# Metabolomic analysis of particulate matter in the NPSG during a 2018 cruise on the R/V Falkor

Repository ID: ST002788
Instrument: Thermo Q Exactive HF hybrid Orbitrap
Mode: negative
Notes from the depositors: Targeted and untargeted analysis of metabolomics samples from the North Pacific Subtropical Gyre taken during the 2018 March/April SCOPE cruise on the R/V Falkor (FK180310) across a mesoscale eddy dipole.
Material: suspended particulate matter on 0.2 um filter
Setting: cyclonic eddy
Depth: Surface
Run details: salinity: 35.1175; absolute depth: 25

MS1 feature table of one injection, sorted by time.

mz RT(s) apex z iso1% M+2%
301.166 123 1.7e5 - - -
169.086 123 1.7e5 - - -
349.187 123 1.6e5 - - -
293.161 123 1.5e5 - - -
315.182 123 1.4e5 - - -
259.082 123 1.3e5 - - -
125.060 123 1.3e5 - - -
138.019 123 1.2e5 - - -
239.092 123 1.2e5 - - -
143.070 124 4.4e5 - - -
233.103 124 4.0e5 - - -
113.060 124 2.7e5 - - -
235.082 124 2.1e5 - - -
127.075 124 1.7e5 - - -
119.034 124 1.6e5 - - -
191.092 124 1.5e5 - - -
321.156 124 1.5e5 - - -
257.176 124 1.3e5 - - -
189.113 124 1.2e5 - - -
185.045 124 1.1e5 - - -
183.066 124 1.1e5 - - -
100.039 124 1.1e5 - - -
129.055 125 6.6e5 - - -
60.869 125 5.8e5 - - -
275.150 125 2.4e5 - - -
205.108 125 1.9e5 - - -
199.061 125 1.7e5 - - -
151.039 125 1.1e5 - - -
287.114 126 2.3e5 - - -
313.130 126 1.1e5 - - -
61.009 127 1.6e5 - - -
393.213 127 1.2e5 - - -
61.017 128 4.4e5 - - -
217.071 128 2.1e5 - - -
124.998 128 1.4e5 - - -
167.087 128 1.3e5 - - -
131.070 128 1.2e5 - - -
102.055 128 8.6e4 - - -
165.019 128 2.5e5 - - -
150.066 128 1.3e5 - - -
125.034 128 1.3e5 - - -
97.065 129 3.7e5 - - -
187.061 129 2.5e5 - - -
75.993 129 2.5e5 - - -
249.098 129 1.5e5 - - -
63.999 129 1.4e5 - - -
166.050 129 1.3e5 - - -
85.998 129 9.9e4 - - -
229.072 130 1.3e5 - - -
203.056 130 1.3e5 - - -
285.098 130 1.0e5 - - -
61.009 131 1.3e5 - - -
206.075 131 1.3e5 - - -
277.166 132 1.1e5 - - -
123.044 132 9.4e4 - - -
241.072 132 8.3e4 - - -
239.140 133 1.2e5 - - -
205.159 133 8.9e4 - - -
213.113 133 8.6e4 - - -
247.082 134 1.6e5 - - -
117.018 134 1.1e5 - - -
359.172 134 9.2e4 - - -
105.045 136 3.8e5 - - -
209.045 136 2.3e5 - - -
61.003 136 2.0e5 - - -
180.839 136 1.8e5 - - -
199.007 136 1.2e5 - - -
156.942 137 1.2e5 - - -
148.961 137 1.1e5 - - -
113.023 137 8.9e4 - - -
101.060 139 4.8e5 - - -
560.876 139 2.8e5 - - -
132.983 139 2.8e5 - - -
158.007 139 1.5e5 - - -
110.035 139 1.1e5 - - -
137.939 139 8.3e4 - - -
185.118 140 9.8e4 - - -
100.039 140 1.4e5 - - -
114.935 141 5.6e5 - - -
74.990 142 1.8e5 - - -
246.930 142 1.1e5 - - -
131.070 143 1.1e5 - - -
95.024 143 8.4e4 - - -
301.166 144 1.2e5 - - -
96.969 144 8.2e4 - - -
60.974 145 1.6e5 - - -
97.028 145 1.0e5 - - -
255.124 145 8.6e4 - - -
60.869 146 3.4e5 - - -
130.040 147 3.5e5 - - -
107.024 147 2.1e5 - - -
121.040 147 1.4e5 - - -
111.055 147 1.4e5 - - -
146.071 147 1.1e5 - - -
357.192 147 1.0e5 - - -
93.008 147 9.9e4 - - -
131.035 148 3.2e5 - - -
133.051 148 2.5e5 - - -
136.051 148 1.9e5 - - -
227.201 148 1.6e5 - - -
125.899 148 1.0e5 - - -
117.055 149 1.7e5 - - -
183.066 149 8.9e4 - - -
61.027 150 2.7e5 - - -
319.140 150 1.3e5 - - -
299.114 150 1.2e5 - - -
121.028 151 3.6e5 - - -
154.947 152 3.9e5 - - -
365.182 152 1.2e5 - - -
153.091 152 9.4e4 - - -
407.193 152 8.7e4 - - -
172.957 152 6.5e5 - - -
114.935 152 5.9e5 - - -
60.957 152 2.5e5 - - -
562.875 152 1.3e5 - - -
206.075 152 1.2e5 - - -
274.138 152 1.0e5 - - -
123.044 152 9.7e4 - - -
61.027 153 2.6e5 - - -
231.124 153 8.5e4 - - -
345.156 154 2.1e5 - - -
89.023 154 1.7e5 - - -
200.173 154 1.4e5 - - -
260.123 154 1.2e5 - - -
60.869 155 6.0e5 - - -
60.016 155 1.4e5 - - -
107.024 155 8.0e4 - - -
60.974 156 1.8e5 - - -
349.187 156 1.6e5 - - -
215.129 156 1.2e5 - - -
287.151 156 1.1e5 - - -
373.187 157 1.8e5 - - -
139.076 157 1.0e5 - - -
361.188 157 9.6e4 - - -
112.985 158 1.0e5 - - -
186.113 159 1.3e5 - - -
147.066 159 9.6e4 - - -
117.018 159 8.3e4 - - -
136.076 160 2.7e5 - - -
127.075 160 1.3e5 - - -
433.244 160 1.2e5 - - -
122.966 160 1.1e5 - - -
449.239 160 9.4e4 - - -
61.017 161 5.3e5 - - -
168.004 161 2.7e5 - - -
124.998 161 1.3e5 - - -
161.045 161 1.3e5 - - -
255.087 161 1.0e5 - - -
199.134 162 1.6e5 - - -
227.201 162 1.6e5 - - -
290.133 162 1.3e5 - - -
277.166 162 1.2e5 - - -
255.124 162 1.1e5 - - -
227.370 162 2.1e5 - - -
261.135 162 1.4e5 - - -
114.935 163 6.1e5 - - -
74.024 163 2.0e5 - - -
191.092 163 1.8e5 - - -
301.166 163 1.5e5 - - -
82.040 164 6.7e5 - - -
92.024 164 6.6e5 - - -
82.029 164 5.9e5 - - -
68.013 164 5.9e5 - - -
65.997 164 5.3e5 - - -
65.013 164 5.0e5 - - -
86.024 164 4.7e5 - - -
136.051 164 4.6e5 - - -
105.045 164 4.1e5 - - -
81.045 164 3.9e5 - - -
123.055 164 3.9e5 - - -
121.051 164 3.6e5 - - -
134.035 164 3.5e5 - - -
111.055 164 3.1e5 - - -
138.066 164 3.0e5 - - -
171.067 164 3.0e5 - - -
120.056 164 2.9e5 - - -
148.051 164 2.9e5 - - -
150.066 164 2.8e5 - - -
124.051 164 2.7e5 - - -
186.078 164 2.7e5 - - -
163.062 164 2.6e5 - - -
99.019 164 2.5e5 - - -
107.024 164 2.5e5 - - -
122.035 164 2.4e5 - - -
110.035 164 2.3e5 - - -
162.066 164 2.0e5 - - -
125.035 164 1.9e5 - - -
111.019 164 1.7e5 - - -
61.009 164 1.7e5 - - -
95.024 164 1.5e5 - - -
96.959 165 4.1e5 - - -
61.027 166 2.6e5 - - -
85.998 166 1.1e5 - - -
167.071 166 8.5e4 - - -
257.140 167 1.9e5 - - -
60.974 167 1.7e5 - - -
247.082 167 1.2e5 - - -
293.161 167 1.1e5 - - -
231.123 168 1.5e5 - - -
61.037 168 1.3e5 - - -
215.129 168 1.2e5 - - -
287.151 168 9.7e4 - - -
148.961 168 8.1e4 - - -
325.184 169 1.3e5 - - -
293.125 169 1.0e5 - - -
363.166 170 1.9e5 - - -
61.005 170 1.5e5 - - -
290.133 170 1.3e5 - - -
317.125 170 1.3e5 - - -
60.957 171 2.4e5 - - -
257.939 171 2.4e5 - - -
114.935 173 6.4e5 - - -
72.008 173 1.5e5 - - -
60.976 173 1.3e5 - - -
129.018 173 3.8e5 - - -
156.942 173 1.4e5 - - -
63.999 173 1.3e5 - - -
125.899 173 1.1e5 - - -
227.129 174 2.4e5 - - -
299.114 176 1.4e5 - - -
471.943 176 1.3e5 - - -
393.213 176 1.3e5 - - -
122.966 176 1.1e5 - - -
227.367 177 2.0e5 - - -
60.974 178 1.9e5 - - -
119.034 178 1.7e5 - - -
336.328 178 1.4e5 - - -
189.113 178 1.4e5 - - -
121.065 178 9.6e4 - - -
211.097 179 8.0e4 - - -
95.024 180 1.6e5 - - -
359.172 180 1.3e5 - - -
349.151 180 1.2e5 - - -
82.029 181 3.5e5 - - -
65.013 181 3.2e5 - - -
92.024 181 3.2e5 - - -
138.066 181 1.8e5 - - -
153.091 181 9.9e4 - - -
131.035 182 2.3e5 - - -
137.035 183 4.2e5 - - -
65.997 183 2.9e5 - - -
123.901 183 2.4e5 - - -
133.051 183 1.9e5 - - -
125.060 183 1.7e5 - - -
111.019 183 1.6e5 - - -
110.035 183 1.5e5 - - -
96.008 183 1.2e5 - - -
243.124 183 5.2e5 - - -
126.904 183 4.4e5 - - -
93.045 183 2.2e5 - - -
389.182 183 2.0e5 - - -
213.113 183 1.4e5 - - -
449.240 183 1.3e5 - - -
365.182 183 1.2e5 - - -
215.129 183 9.6e4 - - -
100.039 184 1.7e5 - - -
239.140 184 1.4e5 - - -
183.066 184 9.9e4 - - -
231.124 185 1.4e5 - - -
133.991 185 1.4e5 - - -
162.066 185 1.1e5 - - -
147.066 185 1.1e5 - - -
113.023 185 8.5e4 - - -
199.061 186 1.2e5 - - -
287.150 186 1.1e5 - - -
225.113 186 1.0e5 - - -
200.173 187 1.5e5 - - -
246.930 187 1.2e5 - - -
299.150 188 1.7e5 - - -
205.108 188 1.3e5 - - -
139.075 188 9.7e4 - - -
227.201 189 1.8e5 - - -
215.165 189 1.5e5 - - -
185.118 189 1.2e5 - - -
105.959 190 5.1e5 - - -
273.135 190 5.1e5 1 18 -
85.028 190 4.1e5 - - -
122.966 190 2.5e5 - - -
61.036 190 2.1e5 - - -
261.135 190 1.7e5 - - -
329.161 190 1.7e5 - - -
136.051 190 1.6e5 - - -
277.166 190 1.6e5 - - -
123.044 190 1.4e5 - - -
156.942 190 1.1e5 - - -
259.083 190 1.0e5 - - -
169.069 191 2.3e5 - - -
61.009 191 2.1e5 - - -
124.998 191 1.5e5 - - -
290.133 191 1.3e5 - - -
127.075 191 1.2e5 - - -
122.024 191 9.1e4 - - -
163.062 192 1.1e5 - - -
137.940 192 1.0e5 - - -
261.097 193 2.1e5 - - -
74.024 193 1.1e5 - - -
293.125 194 1.4e5 - - -
205.159 194 1.1e5 - - -
257.939 195 2.4e5 - - -
60.974 195 1.8e5 - - -
227.369 196 1.8e5 - - -
61.027 197 2.7e5 - - -
449.240 197 1.0e5 - - -
249.098 198 1.9e5 - - -
219.175 199 3.1e5 - - -
63.999 199 1.4e5 - - -
389.182 199 1.3e5 - - -
61.017 200 2.3e5 - - -
357.192 200 1.6e5 - - -
293.161 200 9.5e4 - - -
185.118 201 1.3e5 - - -
336.328 201 1.3e5 - - -
287.150 201 1.1e5 - - -
365.182 201 1.0e5 - - -
148.923 202 3.2e5 - - -
158.007 202 1.3e5 - - -
194.076 203 4.1e5 - - -
150.921 203 3.1e5 - - -
78.918 203 1.7e5 - - -
206.075 203 1.0e5 - - -
60.869 205 5.4e5 - - -
60.974 205 1.7e5 - - -
161.045 205 9.9e4 - - -
80.916 206 2.2e5 - - -
359.171 206 1.3e5 - - -
61.009 207 1.9e5 - - -
349.187 207 1.2e5 - - -
83.049 208 1.5e5 - - -
122.060 208 8.1e4 - - -
111.019 209 1.5e5 - - -
125.034 209 1.4e5 - - -
283.119 212 1.4e5 - - -
255.088 212 1.4e5 - - -
61.003 213 2.6e5 - - -
199.134 213 1.4e5 - - -
60.870 214 3.9e5 - - -
257.939 214 1.9e5 - - -
365.182 214 1.0e5 - - -
255.124 214 9.5e4 - - -
186.006 215 3.1e5 - - -
61.017 215 2.6e5 - - -
81.045 216 4.4e5 - - -
66.009 216 4.0e5 - - -
163.062 216 3.0e5 - - -
95.024 216 2.8e5 - - -
107.024 216 2.7e5 - - -
147.067 216 2.3e5 - - -
227.364 216 1.9e5 - - -
260.122 216 1.7e5 - - -
63.999 216 1.4e5 - - -
60.016 216 1.4e5 - - -
97.040 216 1.1e5 - - -
239.140 217 1.7e5 - - -
247.082 217 1.2e5 - - -
325.185 217 1.1e5 - - -
114.935 217 4.8e5 - - -
99.019 218 1.9e5 - - -
83.049 218 1.6e5 - - -
359.171 218 1.3e5 - - -
125.060 218 1.3e5 - - -
311.169 219 2.2e5 - - -
235.082 219 1.9e5 - - -
293.161 219 9.8e4 - - -
110.975 220 4.5e5 - - -
61.027 220 2.5e5 - - -
562.874 220 1.5e5 - - -
293.124 220 1.4e5 - - -
189.113 220 1.3e5 - - -
231.124 220 1.2e5 - - -
60.869 221 4.5e5 - - -
137.060 221 9.8e4 - - -
115.003 221 8.2e4 - - -
118.040 222 3.6e5 - - -
61.010 222 1.7e5 - - -
96.056 222 1.7e5 - - -
197.082 222 1.0e5 - - -
145.086 222 9.2e4 - - -
433.245 222 7.9e4 - - -
96.969 223 1.3e5 - - -
65.013 224 5.3e5 - - -
150.066 224 3.0e5 - - -
186.078 224 2.8e5 - - -
138.066 224 1.9e5 - - -
122.035 224 1.7e5 - - -
183.066 224 1.1e5 - - -
148.961 224 9.2e4 - - -
92.024 225 5.4e5 - - -
82.040 225 4.8e5 - - -
68.013 225 4.5e5 - - -
65.997 225 3.8e5 - - -
148.051 225 3.7e5 - - -
111.055 225 2.7e5 - - -
125.035 225 1.9e5 - - -
110.035 225 1.8e5 - - -
100.039 225 1.4e5 - - -
131.070 225 1.1e5 - - -
134.046 226 4.8e5 - - -
431.229 226 1.0e5 - - -
277.166 226 9.8e4 - - -
227.365 227 1.9e5 - - -
